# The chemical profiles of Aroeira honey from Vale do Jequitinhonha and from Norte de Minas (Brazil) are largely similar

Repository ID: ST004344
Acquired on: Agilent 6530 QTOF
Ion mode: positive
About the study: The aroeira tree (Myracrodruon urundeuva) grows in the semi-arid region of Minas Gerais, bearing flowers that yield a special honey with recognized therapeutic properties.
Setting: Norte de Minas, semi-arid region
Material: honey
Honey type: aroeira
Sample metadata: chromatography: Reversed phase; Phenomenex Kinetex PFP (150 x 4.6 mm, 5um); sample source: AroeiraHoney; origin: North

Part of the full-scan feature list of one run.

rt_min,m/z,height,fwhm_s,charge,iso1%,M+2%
12.03,126.965,1.2e3,16,-,-,-
12.03,165.089,1.2e3,12,-,-,-
12.03,245.078,1.2e3,5,-,-,-
12.03,379.203,1.0e3,10,-,-,-
12.05,198.148,2.1e3,7,-,-,-
12.05,227.129,1.5e3,5,-,-,-
12.05,160.075,1.3e3,10,-,-,-
12.07,182.985,3.3e3,5,-,-,-
12.07,185.041,2.7e3,6,-,-,-
12.07,171.101,2.6e3,5,-,-,-
12.07,145.955,2.5e3,3,-,-,-
12.07,139.964,1.6e3,5,-,-,-
12.07,125.096,1.6e3,5,-,-,-
12.07,148.113,1.4e3,3,-,-,-
12.07,213.108,9.9e2,5,-,-,-
12.08,185.116,3.9e3,5,-,-,-
12.08,111.009,2.3e3,6,-,-,-
12.08,267.121,1.7e3,4,-,-,-
12.08,141.091,1.4e3,6,-,-,-
12.08,168.982,1.3e3,5,-,-,-
12.08,163.074,9.9e2,5,-,-,-
12.08,107.086,9.9e2,4,-,-,-
12.09,121.028,1.4e3,4,-,-,-
12.09,108.081,1.2e3,5,-,-,-
12.09,161.060,1.1e3,3,-,-,-
12.10,182.961,2.4e3,5,-,-,-
12.10,205.086,2.2e3,4,-,-,-
12.10,127.039,2.2e3,6,-,-,-
12.10,209.114,1.6e3,8,-,-,-
12.10,240.942,1.6e3,3,-,-,-
12.10,122.963,1.3e3,3,-,-,-
12.10,104.072,1.2e3,5,-,-,-
12.11,106.065,3.2e3,3,-,-,-
12.11,129.104,1.4e3,3,-,-,-
12.12,242.944,4.5e3,5,-,-,-
12.12,391.282,2.6e3,39,-,-,-
12.12,112.006,2.3e3,5,-,-,-
12.12,158.154,2.1e3,5,-,-,-
12.12,115.958,1.9e3,7,-,-,-
12.12,223.131,1.7e3,3,-,-,-
12.12,244.943,1.5e3,4,-,-,-
12.12,232.135,1.1e3,5,-,-,-
12.12,117.110,1.1e3,4,-,-,-
12.12,313.129,1.1e3,4,-,-,-
12.12,245.166,1.0e3,4,-,-,-
12.13,302.146,3.4e3,5,-,-,-
12.13,319.115,1.8e3,8,-,-,-
12.13,348.125,1.1e3,5,-,-,-
12.13,113.964,3.5e3,3,-,-,-
12.13,453.785,2.9e3,2,-,-,-
12.15,126.971,4.6e3,5,-,-,-
